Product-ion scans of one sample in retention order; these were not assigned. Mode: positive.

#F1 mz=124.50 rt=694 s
```text
(118.0845 1.00),
(58.0649 0.60),
(59.0490 0.26),
(59.0723 0.13),
(65.0388 0.12),
(92.0499 0.11),
(77.0389 0.11),
(108.0806 0.11),
(91.0518 0.10),
(55.0540 0.09),
(84.9573 0.09),
(73.0648 0.09),
(79.0536 0.08),
(122.0923 0.08),
(114.0865 0.08),
(121.0315 0.07),
(70.0641 0.07),
(84.0433 0.07)
```

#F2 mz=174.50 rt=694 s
```text
(149.0223 1.00),
(162.1125 0.74),
(135.0417 0.66),
(93.0608 0.54),
(161.0988 0.53),
(163.0392 0.45),
(170.0957 0.43),
(84.9590 0.42),
(112.8949 0.39),
(163.1203 0.38),
(91.0541 0.35),
(167.0832 0.35),
(119.0824 0.32),
(150.0226 0.30),
(89.0590 0.29),
(121.0945 0.29),
(152.1401 0.29),
(129.0673 0.29)
```

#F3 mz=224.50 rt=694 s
```text
(205.1583 1.00),
(149.0235 0.92),
(167.0672 0.60),
(219.1743 0.48),
(179.9938 0.46),
(220.1775 0.37),
(207.1687 0.31),
(153.1310 0.30),
(217.1056 0.27),
(203.0606 0.26),
(165.0546 0.24),
(161.1316 0.24),
(159.0644 0.23),
(129.0702 0.22),
(222.1224 0.22),
(145.1017 0.22),
(136.0239 0.22),
(135.1143 0.20)
```

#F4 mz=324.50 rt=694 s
```text
(302.2341 1.00),
(283.1105 0.46),
(255.1160 0.34),
(315.1384 0.32),
(85.0303 0.29),
(303.2360 0.25),
(275.1072 0.23),
(307.1368 0.23),
(302.1373 0.19),
(229.0997 0.19),
(243.1632 0.17),
(301.1446 0.15),
(201.0588 0.15),
(256.1203 0.13),
(215.1311 0.13),
(225.1103 0.13),
(321.1355 0.12),
(112.8972 0.12)
```

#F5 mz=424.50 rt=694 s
```text
(405.2250 1.00),
(415.2583 0.90),
(415.1522 0.57),
(409.1876 0.52),
(221.0855 0.44),
(411.1998 0.43),
(315.0815 0.39),
(295.1096 0.33),
(281.0523 0.32),
(383.1687 0.30),
(406.2364 0.29),
(185.1159 0.28),
(112.8937 0.27),
(296.1053 0.26),
(223.0625 0.25),
(411.2972 0.25),
(416.2862 0.23),
(283.1202 0.23)
```

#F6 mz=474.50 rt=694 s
```text
(341.0190 1.00),
(445.1173 0.67),
(429.0932 0.57),
(369.1221 0.42),
(447.1196 0.39),
(446.1315 0.38),
(221.0872 0.35),
(207.0320 0.34),
(147.0656 0.34),
(281.0521 0.31),
(453.2303 0.28),
(342.0210 0.27),
(460.2871 0.26),
(343.0192 0.26),
(430.0927 0.25),
(307.1917 0.23),
(355.2633 0.21),
(455.2730 0.21)
```

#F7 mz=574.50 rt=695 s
```text
(555.2567 1.00),
(355.2638 0.65),
(556.2559 0.38),
(564.3496 0.37),
(553.2418 0.28),
(554.2676 0.28),
(572.2774 0.28),
(567.3029 0.26),
(373.2672 0.24),
(570.3036 0.24),
(557.2517 0.24),
(413.2587 0.24),
(561.2823 0.22),
(563.4152 0.21),
(565.3026 0.21),
(563.2743 0.19),
(562.3224 0.19),
(371.2542 0.19)
```

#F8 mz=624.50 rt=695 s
```text
(609.3603 1.00),
(610.1848 0.86),
(605.3068 0.62),
(607.3293 0.55),
(355.0679 0.55),
(610.3645 0.52),
(619.4891 0.45),
(611.1855 0.42),
(612.1854 0.38),
(373.2760 0.26),
(608.3563 0.26),
(355.2674 0.22),
(613.1922 0.22),
(356.0721 0.21),
(617.4705 0.20),
(484.2775 0.19),
(221.0861 0.18),
(603.2647 0.18)
```

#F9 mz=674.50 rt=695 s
```text
(662.2960 1.00),
(667.3287 0.85),
(464.2845 0.64),
(664.2899 0.62),
(669.3148 0.57),
(663.2858 0.48),
(429.0893 0.48),
(657.3481 0.44),
(665.2434 0.43),
(665.3124 0.42),
(649.2775 0.38),
(498.3211 0.34),
(670.3703 0.34),
(657.2546 0.34),
(652.4018 0.34),
(355.0699 0.33),
(204.0910 0.33),
(668.3478 0.32)
```

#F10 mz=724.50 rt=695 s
```text
(711.3625 1.00),
(713.3387 0.77),
(717.3393 0.67),
(721.2102 0.57),
(707.3501 0.56),
(712.3852 0.49),
(702.3846 0.47),
(709.3245 0.42),
(701.4294 0.42),
(704.3247 0.39),
(719.3630 0.37),
(705.2618 0.36),
(714.3356 0.35),
(712.3049 0.32),
(701.3613 0.32),
(716.2411 0.31),
(715.3122 0.30),
(708.3478 0.29)
```

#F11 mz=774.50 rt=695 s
```text
(755.3916 1.00),
(758.2205 0.79),
(752.1547 0.45),
(760.2825 0.44),
(758.5573 0.37),
(757.3813 0.37),
(759.2686 0.29),
(761.2733 0.29),
(751.3776 0.29),
(764.4114 0.28),
(752.4165 0.27),
(504.1263 0.27),
(759.3789 0.26),
(756.3739 0.26),
(759.2127 0.25),
(772.3715 0.24),
(768.2632 0.24),
(767.4041 0.22)
```

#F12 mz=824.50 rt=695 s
```text
(343.2103 1.00),
(328.2258 0.19),
(344.2097 0.19),
(187.1443 0.18),
(427.2932 0.15),
(215.1385 0.15),
(802.4759 0.10),
(575.3526 0.09),
(803.4367 0.07),
(704.3880 0.07),
(574.3622 0.06),
(815.4064 0.06),
(817.4860 0.06),
(805.3967 0.06)
```

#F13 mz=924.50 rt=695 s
```text
(922.4935 1.00),
(904.9788 0.90),
(918.7638 0.84),
(906.4596 0.84),
(906.9596 0.84),
(910.1984 0.81),
(918.5419 0.78),
(906.2968 0.78),
(920.9629 0.76),
(919.1638 0.75),
(915.5716 0.75),
(864.4221 0.73),
(920.2716 0.72),
(909.3002 0.72),
(917.4080 0.67),
(919.4087 0.66),
(918.2469 0.66),
(905.1672 0.66)
```

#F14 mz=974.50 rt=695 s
```text
(961.4380 1.00),
(971.9421 0.97),
(963.3856 0.84),
(964.2279 0.79),
(955.1765 0.78),
(961.5397 0.73),
(960.5875 0.73),
(952.5312 0.73),
(972.5930 0.71),
(970.4614 0.71),
(969.5260 0.65),
(963.5115 0.63),
(952.8007 0.62),
(961.0915 0.60),
(965.6010 0.58),
(971.6136 0.58),
(955.5212 0.57),
(968.3734 0.55)
```

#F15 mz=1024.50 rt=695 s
```text
(343.2088 1.00),
(328.2219 0.35),
(703.4006 0.26),
(344.2143 0.23),
(1009.5524 0.22),
(427.2865 0.18),
(802.4798 0.15),
(1022.6705 0.14),
(1006.4887 0.12),
(784.4624 0.11),
(999.2438 0.11),
(803.4587 0.10),
(1002.8033 0.10),
(574.3585 0.09)
```

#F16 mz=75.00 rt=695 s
```text
(59.0504 1.00),
(53.0034 0.19),
(69.0484 0.19),
(61.0402 0.18),
(60.0836 0.11),
(53.0411 0.08),
(73.0655 0.07),
(70.0669 0.06),
(55.0545 0.06),
(54.0350 0.05),
(60.0442 0.05),
(58.0635 0.02),
(60.0540 0.02)
```

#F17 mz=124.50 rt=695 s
```text
(118.0850 1.00),
(58.0643 0.55),
(59.0483 0.28),
(77.0372 0.18),
(121.0235 0.16),
(59.0716 0.14),
(73.0627 0.13),
(65.0383 0.12),
(70.0647 0.12),
(103.0578 0.10),
(91.0534 0.10),
(57.0691 0.09),
(55.0527 0.09),
(101.0670 0.09),
(72.0771 0.08),
(119.0876 0.07),
(93.0635 0.07),
(67.0518 0.07)
```

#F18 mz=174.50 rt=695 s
```text
(149.0234 1.00),
(162.1094 0.55),
(135.0424 0.51),
(163.0357 0.43),
(150.0282 0.38),
(145.0603 0.30),
(117.0622 0.27),
(169.0939 0.27),
(120.0823 0.27),
(119.0858 0.27),
(73.0651 0.27),
(133.0628 0.25),
(160.0962 0.23),
(129.0674 0.23),
(130.0658 0.23),
(91.0520 0.23),
(170.0972 0.22),
(110.0673 0.22)
```

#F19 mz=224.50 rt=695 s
```text
(149.0247 1.00),
(167.0702 0.74),
(205.1608 0.67),
(159.0678 0.38),
(179.9972 0.33),
(217.1093 0.30),
(195.1100 0.28),
(219.1720 0.27),
(220.1836 0.26),
(214.0952 0.25),
(136.0195 0.24),
(129.0682 0.24),
(69.0694 0.24),
(149.0582 0.22),
(173.0857 0.22),
(91.0551 0.21),
(73.0656 0.20),
(161.1329 0.20)
```

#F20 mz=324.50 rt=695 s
```text
(302.2325 1.00),
(255.1113 0.69),
(315.1339 0.62),
(283.1095 0.36),
(85.0277 0.28),
(307.1234 0.26),
(301.1411 0.25),
(302.1429 0.22),
(303.2384 0.22),
(212.1007 0.19),
(316.1396 0.18),
(227.1184 0.17),
(275.1039 0.17),
(243.1638 0.17),
(289.1163 0.16),
(256.1139 0.15),
(241.0918 0.14),
(305.0760 0.13)
```

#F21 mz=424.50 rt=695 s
```text
(405.2209 1.00),
(295.1037 0.68),
(409.1877 0.62),
(415.2336 0.58),
(207.0334 0.56),
(413.1715 0.50),
(417.1962 0.46),
(385.1583 0.46),
(281.0496 0.46),
(296.1062 0.42),
(412.2873 0.38),
(221.0862 0.36),
(415.1754 0.35),
(112.8952 0.35),
(414.3062 0.34),
(297.0943 0.31),
(421.2646 0.30),
(407.1738 0.30)
```

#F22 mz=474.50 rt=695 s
```text
(445.1185 1.00),
(341.0196 0.89),
(221.0855 0.63),
(429.0884 0.51),
(430.0914 0.43),
(369.1235 0.42),
(147.0671 0.37),
(446.1219 0.35),
(459.1737 0.32),
(207.0338 0.32),
(342.0237 0.31),
(281.0522 0.28),
(455.2840 0.28),
(447.1161 0.28),
(472.2624 0.25),
(454.2998 0.23),
(370.1189 0.22),
(295.1044 0.22)
```

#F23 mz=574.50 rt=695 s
```text
(555.2520 1.00),
(355.2582 0.82),
(569.2978 0.42),
(564.3611 0.38),
(553.2780 0.31),
(570.2929 0.31),
(567.3107 0.31),
(571.2509 0.29),
(562.2861 0.27),
(561.4117 0.26),
(556.2478 0.26),
(565.2928 0.26),
(563.2789 0.25),
(561.4804 0.25),
(356.2632 0.24),
(389.2642 0.23),
(353.2560 0.22),
(547.3299 0.22)
```

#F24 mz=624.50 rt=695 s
```text
(609.3588 1.00),
(610.1848 0.75),
(605.3075 0.68),
(611.1823 0.49),
(607.3305 0.48),
(619.4903 0.47),
(355.0680 0.46),
(612.1822 0.39),
(610.3630 0.36),
(373.2715 0.33),
(617.4629 0.32),
(608.3456 0.24),
(620.4940 0.22),
(448.3073 0.22),
(484.2667 0.22),
(602.3604 0.20),
(615.4344 0.20),
(355.2613 0.20)
```

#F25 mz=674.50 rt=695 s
```text
(667.3344 1.00),
(662.2897 0.92),
(657.2494 0.72),
(651.3290 0.67),
(664.3301 0.62),
(665.3060 0.54),
(663.3002 0.52),
(668.3319 0.49),
(669.3146 0.44),
(464.2848 0.41),
(666.3743 0.41),
(429.0875 0.39),
(658.2623 0.38),
(654.1774 0.35),
(642.3301 0.35),
(666.2381 0.35),
(486.2597 0.33),
(498.3162 0.29)
```

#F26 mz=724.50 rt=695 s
```text
(711.3640 1.00),
(721.1977 0.61),
(722.2347 0.46),
(703.3501 0.39),
(713.3139 0.38),
(712.3600 0.38),
(701.3914 0.37),
(719.2539 0.33),
(343.2155 0.32),
(716.4234 0.29),
(702.2711 0.28),
(707.4651 0.27),
(708.3545 0.27),
(706.4464 0.27),
(713.3590 0.26),
(722.4129 0.25),
(717.3873 0.25),
(705.1902 0.25)
```

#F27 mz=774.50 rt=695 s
```text
(755.3874 1.00),
(761.4141 0.85),
(758.2305 0.69),
(760.2354 0.62),
(772.2650 0.51),
(759.2439 0.51),
(761.1876 0.44),
(759.5696 0.41),
(756.3873 0.41),
(769.4778 0.38),
(767.4232 0.36),
(758.2734 0.36),
(759.3983 0.34),
(758.3961 0.31),
(761.6331 0.30),
(767.3489 0.30),
(752.8041 0.29),
(765.3616 0.26)
```

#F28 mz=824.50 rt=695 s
```text
(343.2095 1.00),
(328.2202 0.30),
(215.1386 0.24),
(427.2880 0.20),
(344.2121 0.18),
(187.1442 0.16),
(802.4127 0.14),
(803.4014 0.11),
(822.2780 0.10)
```

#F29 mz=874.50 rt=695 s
```text
(343.2036 1.00),
(853.4242 0.93),
(861.4364 0.62),
(858.4039 0.60),
(854.0369 0.60),
(853.6286 0.57),
(217.1185 0.51),
(860.3592 0.47),
(853.8402 0.46),
(588.4894 0.41),
(860.8170 0.40),
(861.6307 0.40),
(857.8349 0.37),
(865.0269 0.35),
(725.1065 0.34),
(864.4839 0.33),
(857.4761 0.33),
(853.2336 0.33)
```

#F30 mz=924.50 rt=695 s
```text
(919.4635 1.00),
(921.9911 0.73),
(909.5068 0.58),
(901.5400 0.55),
(915.0379 0.53),
(922.0986 0.51),
(908.2615 0.48),
(912.3079 0.44),
(907.0361 0.43),
(921.5040 0.39),
(921.7816 0.39),
(918.4294 0.39),
(916.8971 0.39),
(905.1506 0.38),
(921.2372 0.37),
(912.4883 0.36),
(904.7494 0.36),
(906.1102 0.36)
```

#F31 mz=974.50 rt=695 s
```text
(972.1896 1.00),
(965.5270 0.83),
(972.3787 0.78),
(963.3824 0.74),
(970.9405 0.72),
(955.9931 0.71),
(971.4158 0.66),
(969.3868 0.66),
(952.1158 0.66),
(954.1751 0.65),
(944.3723 0.65),
(954.4571 0.63),
(966.2535 0.63),
(968.8138 0.61),
(957.9506 0.58),
(962.1389 0.58),
(969.9042 0.55),
(957.6506 0.52)
```

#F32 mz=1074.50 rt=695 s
```text
(1057.0444 1.00),
(1057.5437 0.91),
(1057.2906 0.86),
(1057.7965 0.84),
(1056.7793 0.81),
(1056.5199 0.66),
(343.2060 0.62),
(1066.7666 0.59),
(1058.0383 0.58),
(1056.2825 0.57),
(1066.2618 0.48),
(1066.5214 0.48),
(1058.2833 0.46),
(1052.5341 0.42),
(1058.5385 0.41),
(1067.0282 0.40),
(1066.0160 0.38),
(1056.0284 0.33)
```

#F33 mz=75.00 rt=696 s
```text
(59.0500 1.00),
(53.0033 0.20),
(61.0365 0.13),
(69.0455 0.10),
(53.0395 0.08),
(51.0233 0.06),
(58.0700 0.06),
(67.0526 0.05),
(60.0877 0.05),
(70.0655 0.04),
(67.9867 0.03),
(65.0362 0.03),
(72.0783 0.02)
```

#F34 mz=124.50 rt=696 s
```text
(118.0866 1.00),
(58.0648 0.75),
(59.0491 0.31),
(72.0804 0.25),
(59.0720 0.20),
(121.0267 0.18),
(65.0384 0.16),
(73.0649 0.16),
(93.0567 0.10),
(122.0954 0.09),
(121.0926 0.09),
(85.0646 0.09),
(77.0374 0.09),
(120.0807 0.08),
(56.0483 0.08),
(109.0099 0.08),
(91.0539 0.07),
(114.0887 0.07)
```

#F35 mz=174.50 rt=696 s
```text
(149.0241 1.00),
(163.0402 0.42),
(135.0459 0.41),
(162.1160 0.33),
(93.0675 0.31),
(91.0552 0.27),
(84.9594 0.26),
(105.0707 0.24),
(159.0759 0.24),
(73.0646 0.22),
(130.0825 0.22),
(135.1189 0.22),
(120.0824 0.22),
(150.0282 0.22),
(171.1058 0.22),
(133.1031 0.21),
(158.0949 0.21),
(121.0988 0.21)
```

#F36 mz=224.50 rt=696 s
```text
(149.0236 1.00),
(167.0711 0.80),
(205.1594 0.77),
(179.9932 0.49),
(220.1843 0.42),
(217.1098 0.31),
(161.1302 0.26),
(206.1624 0.25),
(159.0669 0.25),
(145.0996 0.23),
(219.1719 0.23),
(177.1273 0.22),
(81.0706 0.22),
(141.0014 0.21),
(203.0638 0.21),
(121.0305 0.21),
(173.0802 0.20),
(165.0570 0.20)
```

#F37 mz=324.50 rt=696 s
```text
(302.2303 1.00),
(255.1128 0.69),
(315.1324 0.68),
(283.1073 0.48),
(302.1362 0.36),
(85.0276 0.33),
(243.1599 0.29),
(312.2152 0.28),
(303.2310 0.26),
(301.1366 0.25),
(307.1246 0.21),
(316.1369 0.20),
(317.1148 0.19),
(201.0507 0.19),
(314.2319 0.19),
(240.0925 0.18),
(112.8923 0.18),
(212.0951 0.18)
```

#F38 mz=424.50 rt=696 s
```text
(405.2261 1.00),
(295.1064 0.79),
(409.1771 0.76),
(411.2017 0.76),
(221.0891 0.64),
(415.2596 0.62),
(315.0783 0.52),
(407.1819 0.50),
(414.2942 0.49),
(415.1670 0.49),
(412.2838 0.49),
(207.0360 0.47),
(385.1585 0.46),
(235.1761 0.44),
(413.1077 0.39),
(147.0652 0.39),
(406.2308 0.39),
(112.8971 0.39)
```

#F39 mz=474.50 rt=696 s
```text
(341.0189 1.00),
(445.1194 0.86),
(221.0838 0.51),
(342.0208 0.48),
(429.0922 0.46),
(453.2071 0.35),
(459.1824 0.34),
(446.1209 0.32),
(447.1264 0.32),
(459.2788 0.31),
(147.0664 0.27),
(369.1203 0.27),
(207.0339 0.25),
(370.1220 0.23),
(281.0511 0.22),
(295.1035 0.20),
(431.0854 0.19),
(454.2299 0.19)
```

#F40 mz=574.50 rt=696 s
```text
(355.2654 1.00),
(555.2596 0.43),
(564.3342 0.36),
(569.3024 0.32),
(561.4797 0.29),
(570.3110 0.28),
(560.3273 0.27),
(353.2501 0.27),
(567.2913 0.27),
(356.2732 0.26),
(563.3196 0.26),
(562.3618 0.26),
(565.3109 0.24),
(551.2773 0.24),
(557.2713 0.22),
(373.2780 0.21),
(556.2440 0.20),
(454.3011 0.20)
```

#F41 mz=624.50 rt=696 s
```text
(609.3670 1.00),
(610.1818 0.73),
(611.1796 0.54),
(355.0674 0.53),
(605.3191 0.50),
(619.4862 0.50),
(607.3267 0.47),
(606.3124 0.34),
(610.3735 0.32),
(617.4692 0.30),
(612.1802 0.29),
(608.3535 0.27),
(373.2727 0.27),
(615.4385 0.20),
(356.0679 0.19),
(604.2872 0.19),
(613.3241 0.18),
(484.2844 0.17)
```

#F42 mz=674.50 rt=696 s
```text
(667.3248 1.00),
(464.2840 0.98),
(664.3213 0.96),
(500.3083 0.92),
(662.2916 0.83),
(429.0955 0.75),
(653.2581 0.71),
(663.2797 0.68),
(355.0703 0.67),
(498.3235 0.65),
(665.3267 0.64),
(657.2565 0.59),
(341.0153 0.56),
(665.2550 0.55),
(529.2252 0.55),
(476.3268 0.54),
(657.3711 0.49),
(663.4258 0.46)
```

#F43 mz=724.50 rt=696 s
```text
(711.3572 1.00),
(722.2163 0.70),
(721.2092 0.68),
(712.3353 0.67),
(717.3771 0.50),
(708.3793 0.49),
(703.1744 0.43),
(713.3367 0.41),
(719.2823 0.40),
(715.2802 0.38),
(721.3481 0.37),
(719.3809 0.37),
(715.3652 0.33),
(343.2079 0.32),
(721.2446 0.32),
(701.2206 0.32),
(714.3695 0.31),
(707.3201 0.29)
```

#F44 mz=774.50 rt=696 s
```text
(755.3884 1.00),
(758.2189 0.85),
(760.2051 0.58),
(759.2047 0.48),
(757.3734 0.47),
(760.3468 0.40),
(763.4117 0.37),
(762.4321 0.35),
(762.1829 0.34),
(751.3845 0.30),
(754.4349 0.30),
(752.3316 0.30),
(756.3629 0.28),
(758.5626 0.27),
(761.3251 0.27),
(758.3475 0.27),
(753.1887 0.26),
(762.3817 0.25)
```

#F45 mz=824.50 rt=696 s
```text
(343.2083 1.00),
(344.2115 0.25),
(215.1373 0.18),
(187.1436 0.17),
(328.2227 0.14),
(427.2904 0.10),
(376.1830 0.09),
(802.4599 0.09),
(814.4356 0.08),
(807.3127 0.08),
(703.4055 0.07),
(803.4396 0.07),
(213.1618 0.07)
```

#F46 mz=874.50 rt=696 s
```text
(343.2066 1.00),
(853.4217 0.86),
(861.2232 0.78),
(854.0392 0.69),
(857.6108 0.66),
(860.0199 0.55),
(872.2500 0.54),
(854.2271 0.53),
(855.6392 0.51),
(854.4314 0.48),
(856.4950 0.47),
(860.7470 0.44),
(862.2301 0.40),
(858.0229 0.40),
(870.5032 0.39),
(861.4282 0.39),
(868.6307 0.39),
(868.1265 0.39)
```

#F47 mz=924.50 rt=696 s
```text
(902.5238 1.00),
(913.3947 0.77),
(911.5231 0.74),
(921.4500 0.72),
(901.7300 0.66),
(915.4750 0.62),
(912.3506 0.62),
(901.4155 0.56),
(921.5553 0.52),
(915.2479 0.52),
(918.7974 0.51),
(912.7903 0.51),
(918.4943 0.46),
(904.7341 0.46),
(904.4253 0.43),
(922.5897 0.41),
(906.4827 0.41),
(918.3522 0.39)
```

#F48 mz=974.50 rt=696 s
```text
(958.1028 1.00),
(956.0007 0.79),
(963.5720 0.73),
(957.5195 0.68),
(969.6202 0.65),
(965.5239 0.63),
(967.4878 0.63),
(886.2542 0.62),
(967.7673 0.61),
(957.3832 0.60),
(924.2289 0.59),
(967.9844 0.59),
(958.4698 0.58),
(951.2538 0.58),
(961.6854 0.56),
(961.3736 0.51),
(957.9637 0.51),
(971.3129 0.51)
```

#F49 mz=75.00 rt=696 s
```text
(59.0499 1.00),
(69.0446 0.15),
(61.0324 0.12),
(53.0401 0.08),
(53.0034 0.06),
(71.0705 0.05),
(65.0384 0.04),
(60.0796 0.04),
(72.0485 0.04),
(60.0527 0.03),
(73.0664 0.03),
(55.0539 0.02)
```

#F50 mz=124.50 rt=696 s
```text
(118.0869 1.00),
(58.0656 0.51),
(59.0500 0.35),
(121.0283 0.23),
(73.0651 0.23),
(65.0400 0.20),
(119.0878 0.13),
(70.0661 0.13),
(91.0553 0.12),
(72.0810 0.12),
(59.0740 0.12),
(55.0541 0.10),
(77.0411 0.10),
(93.0553 0.10),
(114.0907 0.09),
(109.0135 0.09),
(84.0807 0.09),
(107.0861 0.09)
```

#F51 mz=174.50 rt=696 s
```text
(149.0234 1.00),
(135.0446 0.68),
(163.0414 0.64),
(163.1178 0.55),
(162.1074 0.53),
(133.0629 0.53),
(170.0974 0.51),
(73.0666 0.46),
(77.0380 0.43),
(84.9603 0.42),
(172.1079 0.41),
(171.1455 0.37),
(149.1084 0.35),
(112.8955 0.35),
(171.0958 0.34),
(89.0602 0.34),
(91.0555 0.33),
(143.0818 0.33)
```

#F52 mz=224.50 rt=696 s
```text
(149.0236 1.00),
(205.1596 0.70),
(167.0703 0.53),
(219.1720 0.34),
(177.0568 0.32),
(179.9932 0.32),
(203.0651 0.31),
(159.0659 0.30),
(220.1803 0.27),
(93.0701 0.26),
(129.0663 0.26),
(222.1805 0.25),
(207.1684 0.25),
(163.1125 0.25),
(203.1482 0.24),
(214.0896 0.24),
(213.1129 0.21),
(155.0666 0.21)
```

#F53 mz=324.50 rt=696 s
```text
(302.2334 1.00),
(315.1364 0.85),
(255.1140 0.84),
(283.1095 0.63),
(314.2357 0.45),
(85.0275 0.39),
(229.0996 0.34),
(182.1159 0.30),
(303.2316 0.25),
(307.1245 0.23),
(243.1625 0.23),
(302.1443 0.22),
(241.1012 0.22),
(112.8950 0.21),
(275.0995 0.20),
(201.0526 0.20),
(301.1375 0.19),
(321.1300 0.18)
```

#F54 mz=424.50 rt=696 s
```text
(405.2241 1.00),
(295.1049 0.96),
(409.1912 0.82),
(414.2907 0.81),
(415.1776 0.79),
(221.0875 0.67),
(413.2863 0.62),
(185.1195 0.58),
(207.0339 0.53),
(417.1907 0.47),
(401.1542 0.43),
(341.0246 0.42),
(412.2853 0.42),
(297.1000 0.41),
(355.2672 0.40),
(411.2108 0.40),
(410.2447 0.39),
(407.1797 0.38)
```

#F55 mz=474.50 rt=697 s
```text
(341.0168 1.00),
(445.1188 0.96),
(429.0905 0.91),
(453.2079 0.57),
(369.1247 0.44),
(147.0667 0.42),
(221.0843 0.42),
(471.1331 0.41),
(447.1168 0.38),
(342.0189 0.37),
(459.2749 0.32),
(464.2202 0.31),
(430.0935 0.30),
(295.1013 0.30),
(446.1221 0.29),
(455.1675 0.28),
(297.1090 0.24),
(281.0523 0.24)
```

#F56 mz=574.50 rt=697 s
```text
(355.2637 1.00),
(563.4015 0.46),
(373.2643 0.40),
(567.3158 0.39),
(564.3395 0.37),
(555.2507 0.37),
(356.2660 0.34),
(371.2621 0.34),
(571.2619 0.33),
(557.2577 0.30),
(568.3006 0.29),
(563.2974 0.26),
(561.3206 0.22),
(553.2485 0.22),
(570.2810 0.21),
(551.2682 0.21),
(565.2709 0.20),
(561.4010 0.20)
```

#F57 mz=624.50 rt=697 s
```text
(609.3619 1.00),
(610.1853 0.82),
(611.1810 0.51),
(619.4875 0.46),
(355.0725 0.45),
(607.3334 0.44),
(610.3779 0.31),
(373.2737 0.28),
(605.3404 0.23),
(612.1897 0.23),
(617.4694 0.19),
(355.2660 0.19),
(615.4448 0.19),
(621.2812 0.19),
(602.3520 0.18),
(484.2763 0.17),
(356.0687 0.16),
(450.3211 0.16)
```

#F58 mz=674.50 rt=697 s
```text
(663.3071 1.00),
(664.3171 0.71),
(667.3170 0.64),
(662.2850 0.55),
(429.0899 0.50),
(651.3239 0.47),
(657.2278 0.45),
(657.3353 0.42),
(669.3427 0.39),
(464.2858 0.37),
(661.2610 0.37),
(665.3264 0.34),
(668.3339 0.34),
(653.4244 0.32),
(500.3006 0.32),
(629.2437 0.31),
(659.2507 0.28),
(529.1976 0.27)
```

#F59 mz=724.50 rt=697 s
```text
(721.2051 1.00),
(711.3627 0.66),
(713.3428 0.53),
(701.2441 0.47),
(712.3473 0.46),
(708.2881 0.38),
(709.2819 0.29),
(515.0930 0.29),
(714.3045 0.28),
(704.2239 0.28),
(703.1999 0.28),
(714.3761 0.27),
(717.3141 0.24),
(706.2112 0.24),
(718.3636 0.23),
(343.2083 0.22),
(715.3035 0.22),
(711.3155 0.21)
```

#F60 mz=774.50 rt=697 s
```text
(755.3856 1.00),
(759.2270 0.77),
(771.3970 0.58),
(762.3803 0.58),
(758.2114 0.58),
(756.3989 0.50),
(751.3465 0.50),
(769.3695 0.41),
(760.2188 0.41),
(759.4406 0.40),
(112.8944 0.36),
(761.4025 0.36),
(767.3910 0.36),
(766.4736 0.31),
(757.3929 0.31),
(756.3149 0.31),
(767.4568 0.28),
(758.5704 0.26)
```

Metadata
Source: Homo sapiens
Mass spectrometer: TripleTOF 5600+
Clinical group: NASH without carcinoma
Material: serum
Method: SWATH positive mode
Study: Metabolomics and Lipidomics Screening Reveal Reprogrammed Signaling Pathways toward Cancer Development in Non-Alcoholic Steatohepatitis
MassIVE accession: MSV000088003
